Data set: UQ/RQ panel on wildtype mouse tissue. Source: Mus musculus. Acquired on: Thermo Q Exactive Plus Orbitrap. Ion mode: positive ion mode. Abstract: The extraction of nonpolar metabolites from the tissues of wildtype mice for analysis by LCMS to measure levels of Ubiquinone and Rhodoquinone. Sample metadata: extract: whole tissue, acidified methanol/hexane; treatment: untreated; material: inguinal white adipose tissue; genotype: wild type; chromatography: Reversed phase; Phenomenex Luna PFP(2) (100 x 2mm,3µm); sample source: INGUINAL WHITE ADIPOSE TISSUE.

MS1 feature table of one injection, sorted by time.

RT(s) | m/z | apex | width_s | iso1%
435 | 610.6 | 2.1e4 | 4 | -
435 | 812.6 | 1.7e4 | 17 | -
435 | 689.5 | 1.3e4 | 42 | -
435 | 656.5 | 1.2e4 | 17 | -
435 | 857.7 | 3.4e4 | 12 | -
435 | 657.5 | 1.9e4 | 3 | -
435 | 771.6 | 1.3e4 | 4 | -
435 | 743.6 | 1.1e4 | 6 | -
435 | 873.8 | 1.1e4 | 5 | -
436 | 628.5 | 2.3e4 | 6 | -
436 | 659.5 | 1.8e4 | 9 | -
436 | 774.6 | 1.4e4 | 6 | -
436 | 795.6 | 1.2e4 | 28 | -
437 | 697.6 | 1.2e4 | 2 | -
437 | 696.7 | 2.1e4 | 6 | 40
439 | 888.8 | 1.6e4 | 4 | -
439 | 677.5 | 3.5e4 | 15 | -
439 | 965.7 | 2.8e4 | 25 | -
439 | 967.7 | 2.3e4 | 46 | -
439 | 657.5 | 2.2e4 | 6 | -
439 | 757.6 | 1.7e4 | 8 | 50
439 | 992.7 | 1.6e4 | 12 | 66
439 | 674.5 | 1.4e4 | 64 | -
439 | 815.6 | 1.1e4 | 14 | -
439 | 771.6 | 1.1e4 | 13 | -
439 | 717.5 | 1.1e4 | 10 | -
440 | 975.8 | 2.4e4 | 14 | 66
440 | 955.3 | 1.9e4 | 7 | 72
440 | 991.7 | 1.5e4 | 14 | -
440 | 805.6 | 1.1e4 | 7 | -
440 | 914.3 | 9.6e3 | 4 | -
440 | 756.6 | 9.2e3 | 31 | -
440 | 933.8 | 4.8e4 | 5 | 84
440 | 928.8 | 3.1e4 | 6 | 60
441 | 878.8 | 2.8e4 | 2 | -
441 | 644.5 | 2.5e4 | 56 | -
441 | 955.8 | 2.3e4 | 9 | 48
441 | 954.7 | 1.9e4 | 31 | -
441 | 627.5 | 1.1e4 | 6 | -
441 | 824.6 | 9.0e3 | 22 | -
442 | 942.7 | 2.8e4 | 34 | -
442 | 611.6 | 1.0e4 | 6 | -
442 | 684.4 | 9.6e3 | 28 | -
442 | 633.5 | 1.4e4 | 12 | -
443 | 668.6 | 2.3e4 | 3 | -
443 | 659.5 | 1.8e4 | 7 | -
443 | 817.6 | 1.3e4 | 6 | -
443 | 850.7 | 9.2e3 | 18 | -
444 | 942.3 | 2.0e4 | 12 | 78
444 | 829.6 | 1.4e4 | 10 | -
445 | 672.5 | 2.2e4 | 57 | -
445 | 850.8 | 2.0e4 | 4 | -
445 | 657.5 | 1.5e4 | 3 | -
445 | 700.5 | 9.4e3 | 4 | -
445 | 656.5 | 9.2e3 | 9 | -
445 | 612.6 | 4.0e4 | 3 | -
445 | 610.6 | 2.0e4 | 9 | -
445 | 818.6 | 1.1e4 | 22 | -
445 | 758.6 | 9.8e3 | 6 | -
446 | 652.4 | 3.9e4 | 21 | -
446 | 651.5 | 3.5e4 | 22 | -
446 | 628.5 | 2.6e4 | 16 | -
446 | 668.6 | 2.3e4 | 3 | -
446 | 929.3 | 2.0e4 | 10 | 78
446 | 769.6 | 1.1e4 | 19 | -
446 | 981.7 | 8.7e3 | 7 | -
447 | 653.5 | 3.1e4 | 17 | 31
447 | 966.7 | 2.7e4 | 18 | -
447 | 703.5 | 1.1e4 | 25 | -
447 | 613.6 | 2.3e4 | 3 | -
447 | 851.8 | 1.9e4 | 4 | -
448 | 601.5 | 2.1e4 | 3 | -
448 | 843.7 | 1.8e4 | 10 | -
448 | 875.7 | 1.1e4 | 13 | -
449 | 667.5 | 1.6e4 | 33 | -
449 | 743.5 | 1.1e4 | 6 | -
449 | 646.8 | 9.1e3 | 6 | -
450 | 665.5 | 2.7e4 | 5 | -
450 | 656.5 | 9.8e3 | 3 | -
451 | 629.5 | 2.1e4 | 16 | -
451 | 770.6 | 1.4e4 | 32 | -
451 | 829.6 | 1.4e4 | 10 | -
451 | 817.6 | 1.1e4 | 7 | -
451 | 804.6 | 9.2e3 | 30 | -
452 | 685.4 | 4.4e4 | 12 | -
452 | 943.7 | 2.4e4 | 10 | -
452 | 757.6 | 1.7e4 | 6 | -
452 | 771.6 | 1.6e4 | 3 | -
452 | 796.6 | 9.4e3 | 16 | -
452 | 610.6 | 2.2e4 | 9 | 50
452 | 888.8 | 2.1e4 | 22 | -
452 | 675.5 | 1.9e4 | 42 | -
452 | 657.5 | 1.8e4 | 7 | -
452 | 991.7 | 9.1e3 | 7 | -
453 | 613.6 | 2.2e4 | 6 | -
453 | 774.6 | 1.5e4 | 14 | -
453 | 916.3 | 1.4e4 | 13 | 71
453 | 903.2 | 1.0e4 | 5 | -
453 | 702.5 | 1.9e4 | 7 | -
453 | 857.7 | 1.7e4 | 4 | -
453 | 852.8 | 9.7e3 | 8 | -
454 | 714.7 | 8.9e3 | 8 | -
455 | 668.6 | 3.5e4 | 4 | -
455 | 771.6 | 1.2e4 | 8 | -
455 | 641.6 | 1.0e4 | 7 | -
455 | 686.4 | 2.2e4 | 4 | -
456 | 615.6 | 4.1e4 | 24 | -
456 | 657.5 | 1.9e4 | 2 | -
456 | 843.7 | 1.9e4 | 14 | -
456 | 697.7 | 1.3e4 | 10 | 58
456 | 854.6 | 1.2e4 | 9 | -
457 | 817.5 | 1.0e4 | 18 | 80
458 | 628.5 | 2.2e4 | 9 | -
458 | 601.5 | 1.8e4 | 17 | -
458 | 844.7 | 1.2e4 | 10 | -
458 | 656.5 | 1.0e4 | 9 | -
458 | 853.7 | 2.2e4 | 15 | -
458 | 879.8 | 2.0e4 | 28 | -
458 | 657.5 | 1.6e4 | 2 | -
458 | 689.5 | 1.1e4 | 16 | -
458 | 790.6 | 9.7e3 | 25 | -
459 | 697.6 | 1.7e4 | 6 | -
459 | 773.6 | 1.6e4 | 7 | -
459 | 833.6 | 1.1e4 | 23 | -
459 | 875.7 | 9.2e3 | 17 | -
460 | 668.6 | 4.1e4 | 6 | -
460 | 638.6 | 2.7e4 | 10 | 45
460 | 855.7 | 2.7e4 | 6 | 52
460 | 610.6 | 2.5e4 | 9 | -
460 | 640.6 | 2.2e4 | 62 | 44
460 | 646.8 | 1.1e4 | 18 | -
460 | 628.5 | 2.6e4 | 6 | -
460 | 613.6 | 2.4e4 | 7 | -
460 | 666.6 | 2.4e4 | 39 | 48
460 | 854.7 | 1.1e4 | 24 | -
461 | 794.6 | 9.3e3 | 53 | -
461 | 696.7 | 3.4e4 | 15 | -
461 | 757.6 | 1.6e4 | 12 | -
461 | 657.5 | 1.6e4 | 12 | -
461 | 829.6 | 1.2e4 | 5 | -
461 | 611.6 | 1.1e4 | 13 | -
462 | 943.7 | 2.9e4 | 20 | -
462 | 880.8 | 1.8e4 | 34 | -
462 | 758.6 | 1.3e4 | 36 | -
463 | 615.6 | 4.6e4 | 10 | -
463 | 612.5 | 3.4e4 | 4 | -
463 | 629.5 | 1.6e4 | 4 | -
463 | 850.8 | 1.2e4 | 2 | -
463 | 902.8 | 1.0e4 | 10 | -
463 | 641.6 | 8.9e3 | 8 | -
463 | 981.7 | 9.0e3 | 9 | -
464 | 844.7 | 1.4e4 | 12 | -
464 | 769.6 | 1.3e4 | 7 | -
464 | 833.5 | 1.2e4 | 9 | -
464 | 833.5 | 9.7e3 | 9 | -
464 | 848.8 | 9.8e3 | 4 | -
465 | 659.5 | 1.5e4 | 6 | -
465 | 818.6 | 1.1e4 | 8 | -
466 | 665.5 | 3.7e4 | 27 | 50
466 | 686.4 | 3.2e4 | 12 | 38
466 | 857.7 | 2.9e4 | 15 | -
466 | 638.6 | 2.5e4 | 7 | -
466 | 900.8 | 1.7e4 | 9 | -
466 | 730.6 | 1.4e4 | 15 | -
466 | 815.6 | 1.3e4 | 23 | -
466 | 610.2 | 1.1e4 | 13 | -
466 | 817.6 | 1.1e4 | 22 | -
466 | 631.6 | 1.0e4 | 16 | -
466 | 604.6 | 2.2e4 | 5 | -
466 | 773.6 | 2.0e4 | 6 | -
466 | 843.7 | 1.9e4 | 5 | -
466 | 964.7 | 1.4e4 | 33 | -
466 | 661.5 | 1.3e4 | 20 | -
466 | 873.7 | 1.2e4 | 8 | -
466 | 611.6 | 1.1e4 | 5 | -
467 | 668.6 | 3.9e4 | 4 | -
467 | 696.7 | 3.1e4 | 7 | 54
467 | 601.5 | 1.6e4 | 8 | -
467 | 771.6 | 1.4e4 | 7 | -
467 | 829.6 | 1.1e4 | 7 | -
467 | 700.5 | 1.1e4 | 22 | -
468 | 773.6 | 1.7e4 | 7 | -
469 | 877.7 | 1.7e4 | 6 | -
469 | 659.5 | 1.7e4 | 9 | -
469 | 852.7 | 9.4e3 | 7 | -
471 | 668.6 | 3.4e4 | 8 | -
471 | 890.8 | 1.7e4 | 15 | -
471 | 757.6 | 1.6e4 | 9 | -
471 | 661.5 | 1.3e4 | 12 | -
471 | 770.6 | 1.3e4 | 20 | -
471 | 771.6 | 1.2e4 | 4 | -
472 | 815.6 | 1.2e4 | 9 | -
473 | 686.4 | 2.9e4 | 9 | -
473 | 696.7 | 2.9e4 | 7 | -
473 | 638.6 | 2.7e4 | 8 | 40
473 | 957.7 | 1.5e4 | 44 | -
473 | 829.6 | 1.4e4 | 9 | -
473 | 844.7 | 1.2e4 | 15 | -
473 | 714.7 | 1.0e4 | 9 | -
473 | 694.5 | 9.4e3 | 46 | -
